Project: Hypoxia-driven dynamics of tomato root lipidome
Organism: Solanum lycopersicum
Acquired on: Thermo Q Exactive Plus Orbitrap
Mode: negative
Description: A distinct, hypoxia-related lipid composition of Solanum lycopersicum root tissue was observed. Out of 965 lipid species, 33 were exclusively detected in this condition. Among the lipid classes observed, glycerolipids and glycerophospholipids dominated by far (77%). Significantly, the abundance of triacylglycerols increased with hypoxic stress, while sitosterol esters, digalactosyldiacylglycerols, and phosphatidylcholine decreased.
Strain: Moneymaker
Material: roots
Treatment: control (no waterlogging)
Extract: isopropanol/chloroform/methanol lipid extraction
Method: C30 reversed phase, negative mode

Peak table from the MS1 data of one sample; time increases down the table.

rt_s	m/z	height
1204	127.039	9.4e4
1204	116.887	8.3e4
1206	112.988	2.3e5
1206	330.857	2.1e5
1206	144.928	1.0e5
1206	116.969	7.6e4
1206	207.051	5.7e4
1209	113.024	2.8e5
1209	118.935	2.5e5
1209	158.968	1.4e5
1209	332.827	1.0e5
1209	112.998	8.4e4
1209	438.210	6.3e4
1210	160.892	1.5e5
1210	102.936	6.8e4
1210	294.951	6.4e4
1214	228.906	2.1e5
1214	112.945	2.0e5
1214	115.879	1.6e5
1214	144.866	8.2e4
1215	134.921	2.6e5
1215	334.855	2.0e5
1215	176.912	1.9e5
1215	332.855	1.1e5
1215	144.917	8.5e4
1215	193.879	6.1e4
1217	115.960	1.6e5
1217	159.040	1.3e5
1217	158.984	7.3e4
1217	322.798	5.6e4
1218	113.023	2.7e5
1218	333.856	2.0e5
1218	115.915	1.7e5
1218	251.885	5.9e4
1218	860.639	5.3e4
1220	160.892	1.2e5
1220	242.906	1.1e5
1220	856.652	7.5e4
1222	712.611	1.1e5
1223	158.909	1.3e5
1223	112.998	8.4e4
1225	239.129	8.2e4
1225	780.599	7.1e4
1226	131.914	3.0e5
1226	856.608	2.0e5
1226	160.892	1.1e5
1230	629.127	1.2e5
1230	144.917	8.5e4
1230	115.925	7.8e4
1230	794.583	6.2e4
1231	134.921	2.3e5
1231	158.968	1.7e5
1231	782.525	1.4e5
1231	484.198	5.9e4
1231	636.595	5.6e4
1231	142.979	5.4e4
1233	158.892	7.2e4
1234	583.137	1.5e5
1234	407.169	1.3e5
1236	113.023	2.8e5
1236	483.196	1.4e5
1236	159.039	1.4e5
1236	158.081	6.5e4
1237	868.608	5.1e5
1237	144.959	1.2e5
1237	144.917	8.6e4
1237	159.982	7.9e4
1239	130.928	4.0e5
1239	437.206	2.6e5
1239	737.594	1.6e5
1239	783.600	1.1e5
1239	956.666	8.0e4
1239	842.673	7.8e4
1239	155.070	6.4e4
1241	160.917	3.9e5
1241	879.636	1.2e5
1241	700.610	6.2e4
1242	134.921	2.3e5
1242	115.916	1.5e5
1242	127.039	8.8e4
1244	165.040	8.7e4
1244	239.060	7.3e4
1244	313.079	7.0e4
1245	870.623	3.6e5
1245	117.924	2.1e5
1245	898.655	1.3e5
1245	809.615	5.3e4
1247	853.620	8.7e4
1249	826.588	2.3e5
1249	112.981	1.9e5
1249	112.997	1.0e5
1249	210.848	6.0e4
1250	712.610	2.5e5
1250	780.597	1.8e5
1250	158.892	7.0e4
1250	481.463	6.2e4
1250	191.107	5.6e4
1253	112.991	6.2e4
1255	810.601	1.1e5
1255	737.594	1.1e5
1255	772.587	7.7e4
1258	112.981	2.2e5
1260	113.023	2.9e5
1260	551.199	2.3e5
1260	763.609	9.6e4
1261	840.613	1.5e5
1261	158.892	8.2e4
1261	159.041	7.6e4
1261	882.613	7.5e4
1261	287.866	5.3e4
1261	116.969	5.3e4
1263	176.912	6.4e5
1263	112.981	2.1e5
1263	112.945	2.1e5
1265	160.892	1.5e5
1265	768.636	1.1e5
1265	112.997	7.5e4
1265	288.865	6.0e4
1266	527.447	2.2e5
1266	338.858	1.1e5
1266	242.906	9.8e4
1266	867.636	9.5e4
1268	117.918	6.4e5
1268	334.855	1.8e5
1268	115.959	1.6e5
1268	332.827	7.2e4
1269	872.683	3.3e5
1269	256.906	2.1e5
1269	119.923	1.6e5
1269	158.981	1.5e5
1269	158.967	1.4e5
1269	417.876	1.1e5
1269	189.888	8.4e4
1269	112.972	5.9e4
1269	132.928	5.8e4
1271	100.925	5.9e5
1271	259.901	3.6e5
1271	136.890	2.7e5
1271	117.924	2.5e5
1271	115.879	1.6e5
1271	135.894	1.3e5
1271	158.909	1.2e5
1271	798.603	1.2e5
1271	198.864	1.1e5
1271	257.908	9.2e4
1271	144.865	7.7e4
1273	201.858	2.0e5
1273	260.899	1.1e5
1274	118.926	4.4e5
1274	158.968	1.6e5
1274	134.926	1.1e5
1274	637.589	6.7e4
1276	902.694	4.8e5
1276	186.887	7.5e4
1277	113.023	2.7e5
1277	696.615	2.5e5
1277	764.603	1.6e5
1277	144.979	7.5e4
1277	158.892	7.2e4
1279	157.900	1.7e5
1279	115.961	1.3e5
1279	159.040	1.2e5
1279	824.618	9.0e4
1279	159.982	6.3e4
1279	102.936	5.5e4
1282	145.050	3.4e5
1282	236.930	5.9e4
1284	115.879	1.6e5
1284	144.867	6.0e4
1285	117.924	1.9e5
1285	115.916	1.6e5
1285	974.722	1.4e5
1285	116.886	1.0e5
1285	144.928	9.3e4
1285	144.916	7.8e4
1287	142.928	6.4e5
1289	112.980	2.1e5
1289	115.915	1.8e5
1289	158.968	1.6e5
1289	158.910	1.4e5
1289	158.983	6.5e4
1290	112.981	1.8e5
1290	984.645	1.8e5
1290	115.878	1.1e5
1290	938.655	8.7e4
1293	684.615	3.6e5
1293	752.602	1.4e5
1295	113.023	2.6e5
1295	127.039	9.4e4
1295	947.532	8.9e4
1295	341.240	6.0e4
1297	644.181	1.8e5
1297	896.640	7.2e4
1300	130.928	3.3e5
1303	796.541	8.7e4
1303	144.917	7.9e4
1303	244.849	5.5e4
1305	259.901	3.7e5
1305	112.980	2.0e5
1305	900.671	1.5e5
1305	260.899	9.5e4
1305	417.876	8.9e4
1305	882.623	7.3e4
1305	132.899	5.5e4
1306	226.978	6.1e5
1306	256.906	1.7e5
1306	303.899	1.7e5
1306	274.896	1.2e5
1306	158.909	1.0e5
1306	116.932	9.9e4
1306	112.998	8.7e4
1306	242.906	8.4e4
1306	228.854	6.5e4
1306	119.933	6.5e4
1306	280.898	6.0e4
1308	199.850	2.6e5
1308	201.859	1.9e5
1308	160.892	1.4e5
1308	902.695	1.4e5
1308	116.924	1.2e5
1308	202.857	5.9e4
1309	884.639	3.1e5
1309	115.915	1.6e5
1309	334.855	1.6e5
1309	119.923	1.5e5
1309	115.916	1.4e5
1309	198.864	1.0e5
1309	161.893	8.9e4
1309	111.007	6.1e4
1309	144.918	5.9e4
1311	112.981	2.2e5
1311	330.857	1.3e5
1313	100.925	5.3e5
1313	912.671	2.6e5
1313	144.980	5.9e4
1314	158.968	1.4e5
1314	112.998	8.0e4
1314	127.039	7.1e4
1314	196.878	6.1e4
1314	145.040	5.4e4
1316	112.945	1.9e5
1316	158.909	1.1e5
1316	118.029	5.3e4
1319	680.619	8.9e4
1319	165.040	8.4e4
1319	313.079	6.4e4
1320	840.603	6.1e5
1320	794.614	4.9e5
1320	239.060	8.8e4
1320	116.924	7.5e4
1322	112.980	2.3e5
1322	113.024	1.9e5
1322	176.912	1.7e5
1322	112.990	1.0e5
1322	116.034	7.8e4
1325	854.629	2.2e5
1325	158.892	6.4e4
1327	552.203	6.2e4
1328	146.922	3.4e5
1328	415.224	1.9e5
1328	112.998	9.1e4
1328	127.039	7.9e4
1330	881.652	4.0e5
1330	113.023	2.3e5
1332	884.685	2.1e5
1332	843.636	1.1e5
1333	384.263	1.4e5
1335	113.023	1.7e5
1335	341.240	7.5e4
1335	111.007	5.5e4
1336	121.028	2.7e5
1336	855.636	1.8e5
1336	673.614	5.5e4
1338	158.968	1.6e5
1338	698.631	1.5e5
1338	645.181	7.4e4
1338	144.916	7.3e4
1338	751.610	6.7e4
1338	817.621	6.0e4
1340	812.618	6.0e5
1340	115.915	1.5e5
1340	158.909	1.3e5
1340	294.950	7.5e4
1341	112.946	2.2e5
1341	162.892	2.1e5
1341	115.879	1.5e5
1341	113.024	1.3e5
1341	116.886	9.9e4
1341	144.866	6.9e4
1343	199.850	2.4e5
1343	112.980	2.2e5
1343	116.924	1.2e5
1343	159.041	1.1e5
1343	116.931	1.1e5
1343	127.039	9.9e4
1343	248.960	9.1e4
1343	116.969	8.1e4
1343	119.933	7.5e4
1343	290.866	7.3e4
1344	112.980	2.2e5
1344	201.858	1.8e5
1344	256.906	1.7e5
1344	158.892	8.6e4
1344	159.982	7.8e4
1344	417.876	6.6e4
1346	597.189	3.2e5
1346	710.631	2.3e5
1346	330.857	1.5e5
1346	583.136	1.4e5
1346	778.619	1.1e5
1346	332.827	7.4e4
1346	206.850	5.6e4
1348	338.858	1.2e5
1349	335.856	1.2e5
1349	164.895	8.0e4
1349	280.898	6.0e4
1351	303.899	1.4e5
1351	257.908	8.1e4
1351	100.945	7.2e4
1352	100.925	6.0e5
1352	117.918	5.9e5
1352	370.222	5.7e5
1352	134.921	2.2e5
1352	119.923	1.6e5
1352	115.916	1.6e5
1352	115.916	1.2e5
1352	888.671	1.0e5
1352	332.855	9.4e4
1352	144.978	6.9e4
1354	113.023	2.4e5
1354	115.959	1.4e5
1356	976.738	2.0e5
1357	843.636	2.9e5
1357	112.944	1.7e5
1362	146.922	3.6e5
1362	854.619	1.2e5
1364	740.642	1.6e5
1364	808.629	9.8e4
1364	698.631	8.7e4
1364	961.547	6.1e4
1365	111.007	5.9e4
1367	113.024	2.5e5
1367	334.855	1.7e5
1367	112.998	8.5e4
1368	916.710	2.2e5
1368	765.626	1.6e5
1368	256.906	1.2e5
1368	811.632	8.7e4
1368	260.899	7.7e4
1370	117.918	6.0e5
1370	115.961	1.1e5
1372	112.945	2.2e5
1372	810.557	1.7e5
1372	115.879	1.5e5
1372	158.910	1.2e5
1372	135.894	1.2e5
1372	700.602	8.2e4
1372	727.622	7.2e4
1372	822.613	5.7e4
1373	898.655	4.6e5
1373	664.625	1.2e5
1373	665.629	8.8e4
1373	116.886	8.5e4
1373	158.892	6.7e4
1375	353.213	1.5e5
1376	383.260	4.7e5
1376	134.921	1.9e5
1376	869.652	9.8e4
1378	881.652	2.2e5
1378	371.224	1.3e5
1378	728.643	8.1e4
1380	796.668	7.6e4
1381	100.925	5.6e5
1381	130.928	3.8e5
1381	143.070	1.2e5
1381	335.856	9.3e4
1381	112.998	9.2e4
1383	134.921	2.1e5
1383	115.915	1.8e5
1383	115.916	1.5e5
1383	330.857	1.3e5
1383	274.896	1.2e5
1383	198.864	9.6e4
1383	144.917	8.3e4
1383	212.849	8.3e4
1383	124.990	6.0e4
1384	112.980	2.2e5
1384	884.639	1.7e5
1384	115.960	1.5e5
1384	116.968	9.4e4
1384	144.979	7.2e4
1384	178.883	6.2e4
1384	242.906	5.7e4
1388	800.618	1.1e5
1388	299.919	8.0e4
1388	808.629	7.7e4
1388	854.619	6.8e4
1389	740.642	1.3e5
1389	239.060	1.0e5
1391	165.040	6.9e4
